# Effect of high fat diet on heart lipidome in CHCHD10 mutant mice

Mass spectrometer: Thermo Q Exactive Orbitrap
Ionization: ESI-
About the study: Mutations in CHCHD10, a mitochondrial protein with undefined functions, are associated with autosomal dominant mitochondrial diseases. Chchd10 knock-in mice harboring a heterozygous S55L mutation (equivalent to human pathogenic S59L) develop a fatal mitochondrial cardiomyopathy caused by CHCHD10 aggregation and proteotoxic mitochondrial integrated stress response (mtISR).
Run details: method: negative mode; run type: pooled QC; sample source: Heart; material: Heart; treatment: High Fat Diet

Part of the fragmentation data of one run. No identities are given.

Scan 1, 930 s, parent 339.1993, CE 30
75.9221: 3
183.0123: 3
238.8780: 3
270.3386: 2
339.2000: 100

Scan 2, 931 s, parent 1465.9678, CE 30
77.0212: 63
240.9434: 80
307.3806: 76
328.2733: 84
345.8965: 96
346.7226: 75
499.3772: 83
754.9079: 92
955.7325: 100

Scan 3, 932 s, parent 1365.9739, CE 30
138.1626: 95
289.7665: 90
308.7383: 84
363.8909: 86
642.1738: 100
678.4958: 89

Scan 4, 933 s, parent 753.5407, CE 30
78.9588: 50
119.1602: 6
136.8322: 6
152.9960: 40
168.0432: 10
174.9337: 6
241.2170: 100
288.2924: 50
377.2090: 13
666.5059: 27
703.5389: 22

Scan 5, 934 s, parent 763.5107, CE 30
78.9590: 72
122.9852: 3
168.0430: 100
279.2338: 19
280.2365: 12
303.2330: 6
703.5408: 93

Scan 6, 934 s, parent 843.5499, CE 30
61.9881: 100
75.0556: 3
96.9600: 14
255.2340: 5
279.2338: 28
381.4044: 3

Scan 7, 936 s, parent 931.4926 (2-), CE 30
50.3443: 58
54.1442: 64
54.9967: 58
87.0088: 88
95.7523: 69
152.5382: 93
172.0953: 82
176.0937: 78
208.0605: 74
229.5294: 82
236.0061: 75
587.4166: 87
1221.9274: 100
1607.0955: 94
1660.2675: 96

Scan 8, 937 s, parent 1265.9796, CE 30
87.0087: 73
194.0582: 62
275.0558: 68
304.8111: 65
305.7070: 82
591.0861: 79
693.4803: 100
905.0778: 93
935.8106: 76
983.4989: 83

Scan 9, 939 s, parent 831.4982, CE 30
55.0086: 9
67.9071: 10
78.9589: 16
88.8636: 10
112.9857: 23
159.9529: 11
255.2332: 11
279.2335: 100
280.2368: 62
303.2330: 81
304.2365: 64
503.1520: 13
589.9347: 12
638.6245: 12
763.5091: 21

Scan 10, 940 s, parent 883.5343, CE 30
56.0167: 19
78.9591: 29
124.9074: 25
152.9957: 36
167.2190: 26
200.9836: 23
215.2036: 23
241.0110: 89
281.2496: 100
283.2657: 96
320.7508: 24
388.1695: 29
413.0823: 26
883.5286: 56

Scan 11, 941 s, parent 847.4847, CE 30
61.0794: 9
61.9880: 53
64.0457: 8
78.9587: 9
279.2333: 51
303.2336: 100
456.7748: 10

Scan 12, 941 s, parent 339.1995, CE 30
69.9000: 2
92.9541: 2
163.1134: 3
180.1173: 2
183.0121: 9
195.0053: 2
226.7460: 2
339.2002: 100

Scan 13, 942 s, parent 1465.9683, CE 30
53.9587: 71
73.9664: 73
79.9157: 81
128.1332: 85
186.8185: 94
261.8678: 81
376.4627: 89
460.2601: 100
568.5455: 97
715.4191: 98

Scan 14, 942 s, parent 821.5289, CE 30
54.0604: 14
78.9123: 11
78.9593: 12
85.0305: 11
146.0643: 13
152.9958: 100
175.8176: 14
241.2175: 80
288.2920: 18
616.9859: 15
752.3464: 16
775.5170: 79

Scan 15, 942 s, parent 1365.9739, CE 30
56.0440: 64
77.0746: 77
81.9071: 71
89.9490: 66
104.1168: 71
183.0527: 85
187.2010: 75
352.4105: 100
357.7043: 92
358.2498: 96

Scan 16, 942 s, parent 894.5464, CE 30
112.9856: 100
142.1250: 8
142.1373: 8
155.1798: 8
370.3850: 9
398.1009: 9

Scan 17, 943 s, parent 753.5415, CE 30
78.9590: 21
96.9696: 4
152.9958: 39
241.2173: 100
288.2926: 33
377.2097: 21
395.2204: 9
424.2834: 4
666.5104: 29
753.5436: 6

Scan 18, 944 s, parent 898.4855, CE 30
51.0380: 11
58.9088: 12
219.1512: 15
236.8825: 16
241.0105: 22
256.9124: 17
279.2333: 93
303.2339: 100
762.4987: 25

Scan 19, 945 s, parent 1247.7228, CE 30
61.8907: 50
63.9990: 47
261.8470: 54
290.0876: 100
317.0529: 59
645.7589: 62

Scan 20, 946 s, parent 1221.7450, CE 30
74.0245: 73
87.0090: 86
149.9208: 72
240.1686: 79
257.0804: 85
269.3080: 69
306.0841: 94
368.0266: 75
411.8779: 76
705.8583: 100

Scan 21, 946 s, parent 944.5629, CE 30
112.9854: 100
167.8499: 9
178.0988: 9
213.8297: 10
379.3974: 10
389.9952: 11
557.8134: 11
883.4462: 11

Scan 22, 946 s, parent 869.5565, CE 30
53.0188: 17
61.9880: 28
78.9589: 27
112.9860: 34
201.7640: 26
241.0114: 84
274.9465: 28
303.2341: 100
305.0321: 24
324.8985: 29
403.2627: 49
443.8104: 27
472.7117: 27
869.5477: 53

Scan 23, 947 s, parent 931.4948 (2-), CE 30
51.0533: 55
64.2831: 58
81.6173: 64
83.4224: 62
87.0086: 93
89.0244: 68
93.5577: 63
107.9102: 85
110.0176: 73
124.2891: 76
202.2456: 68
264.0791: 67
290.0895: 100
422.3831: 79
798.3841: 80
825.7408: 87
1722.1843: 85
1750.9119: 90

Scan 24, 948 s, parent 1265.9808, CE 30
121.1576: 76
234.8757: 70
264.3121: 82
312.7677: 95
448.8109: 90
477.1505: 87
1025.2419: 92
1067.3644: 84
1070.0436: 85
1072.7629: 100

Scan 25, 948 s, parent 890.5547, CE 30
78.9590: 15
152.9959: 30
197.0956: 11
255.2334: 100
399.4817: 13
468.2647: 12
616.5904: 14
624.2029: 13
872.8799: 13

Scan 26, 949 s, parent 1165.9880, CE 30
54.9318: 49
140.8656: 63
766.6345: 82
1004.9915: 100

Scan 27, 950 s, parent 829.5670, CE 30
78.9589: 17
152.9955: 25
154.8689: 11
163.1261: 12
179.9570: 12
179.9729: 11
241.0119: 59
241.2173: 83
242.2215: 27
279.2318: 100
280.2379: 58
281.2415: 15
288.2934: 99
289.2963: 54
303.2321: 63
829.5562: 71

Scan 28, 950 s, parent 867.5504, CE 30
61.9881: 100
279.2335: 8
329.2491: 9
447.5198: 5
498.0238: 6

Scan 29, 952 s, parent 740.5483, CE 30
152.9962: 11
241.2175: 47
288.2928: 100
740.5479: 23

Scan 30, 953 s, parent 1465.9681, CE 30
50.6107: 19
58.1221: 16
58.7270: 19
63.9428: 16
72.1314: 22
88.7096: 19
91.8067: 100
217.3460: 23
554.7620: 23
681.8007: 28

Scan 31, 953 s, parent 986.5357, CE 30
65.0549: 5
112.9857: 100
161.9709: 6
392.9706: 7
638.1547: 6

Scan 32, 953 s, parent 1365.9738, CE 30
73.0870: 70
180.9538: 69
408.1971: 88
906.3427: 100

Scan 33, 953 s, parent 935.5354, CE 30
61.9881: 100
66.0699: 7
128.9596: 12
129.9760: 41
169.8635: 8
281.2437: 8
394.7543: 7

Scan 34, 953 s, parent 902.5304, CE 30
56.0592: 5
61.0249: 6
78.9589: 46
82.0004: 6
96.9599: 43
96.9695: 100
199.8264: 7
219.1265: 7
279.2319: 9
312.7305: 8
355.2656: 12
364.8797: 7
384.9530: 8
462.3053: 7
536.6306: 8

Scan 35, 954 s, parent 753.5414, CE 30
78.9590: 22
96.9695: 3
152.9958: 40
241.2173: 100
288.2925: 35
377.2102: 19
395.2211: 8
424.2859: 4
666.5100: 28
753.5433: 7

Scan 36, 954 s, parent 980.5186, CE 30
74.9889: 5
128.1199: 6
131.0144: 6
146.9614: 59
174.8837: 6
174.9560: 100
460.7287: 6
798.2345: 5

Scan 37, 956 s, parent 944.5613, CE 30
59.9449: 14
61.9684: 18
75.0177: 21
97.0481: 18
97.9041: 20
112.9858: 100
155.9695: 19
182.9116: 19
279.3278: 19
305.7969: 20
360.0046: 19
386.8565: 19
523.5801: 21
576.1038: 22
686.3596: 28

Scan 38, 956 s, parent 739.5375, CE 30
78.9590: 3
92.9598: 3
98.9757: 3
152.9961: 17
171.0071: 5
241.2174: 79
287.2866: 70
288.2927: 100
309.8737: 4
739.5363: 20

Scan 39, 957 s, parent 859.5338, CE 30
71.9133: 16
78.9592: 19
100.1270: 18
143.8490: 21
152.9967: 29
241.0111: 38
277.2177: 44
283.2648: 92
321.7128: 19
738.0826: 20
859.5300: 100

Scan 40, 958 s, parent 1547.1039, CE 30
61.9386: 6
64.5133: 5
77.5717: 6
93.1889: 6
102.6908: 7
145.5402: 6
175.1001: 7
241.2174: 48
264.6745: 7
288.2933: 100
289.2935: 15
494.7855: 7
740.5383: 15
741.5472: 12
1177.6508: 8
1253.1542: 9
1274.1079: 9

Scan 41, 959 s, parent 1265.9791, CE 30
56.0140: 75
57.0086: 71
91.0456: 77
95.8865: 68
314.7265: 84
572.3313: 100
621.0170: 90

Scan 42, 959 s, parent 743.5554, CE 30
186.7962: 13
238.3013: 15
241.2166: 27
242.2212: 29
243.7408: 13
288.2923: 78
289.2964: 100
290.2981: 62
291.3036: 16
430.6888: 15
743.5495: 59

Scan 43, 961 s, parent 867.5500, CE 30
61.9881: 100

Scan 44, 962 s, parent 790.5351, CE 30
67.0141: 4
74.0641: 4
78.9590: 7
85.0402: 4
97.9769: 3
168.0428: 8
189.1814: 4
218.0737: 4
224.0703: 6
243.3090: 4
255.2334: 100
279.2338: 7
283.2428: 29
327.2322: 55
480.3077: 8
717.1589: 6
737.3237: 5
790.5284: 22

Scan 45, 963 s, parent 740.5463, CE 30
152.9957: 9
241.2174: 37
288.2927: 100
740.5468: 25

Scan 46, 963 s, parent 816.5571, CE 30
69.0609: 50
97.0044: 60
97.9236: 55
121.1570: 66
177.2085: 70
294.8389: 74
361.1973: 100
393.7295: 69
649.6526: 87
768.0645: 69

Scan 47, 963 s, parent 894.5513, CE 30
61.9880: 53
88.0040: 25
89.0241: 88
173.8362: 23
227.2884: 20
255.2336: 100
327.2311: 32
385.0740: 22
421.9623: 23
441.1313: 27
626.0843: 26
762.5027: 35

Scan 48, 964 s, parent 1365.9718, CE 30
51.0089: 54
149.1679: 71
231.8057: 75
466.0741: 98
937.3958: 98
1101.9625: 100

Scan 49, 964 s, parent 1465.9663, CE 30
141.1401: 68
173.8358: 71
330.9423: 67
377.8200: 65
632.7470: 74
660.4746: 86
1058.0505: 100

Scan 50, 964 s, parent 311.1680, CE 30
61.9852: 2
137.8817: 3
183.0128: 4
311.1691: 100

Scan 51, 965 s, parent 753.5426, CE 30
78.9588: 23
152.9959: 48
241.2173: 100
288.2931: 41
377.2100: 26
379.7474: 4
395.2187: 6
434.6590: 4
616.4906: 5
654.3364: 4
666.5163: 21
753.5441: 4
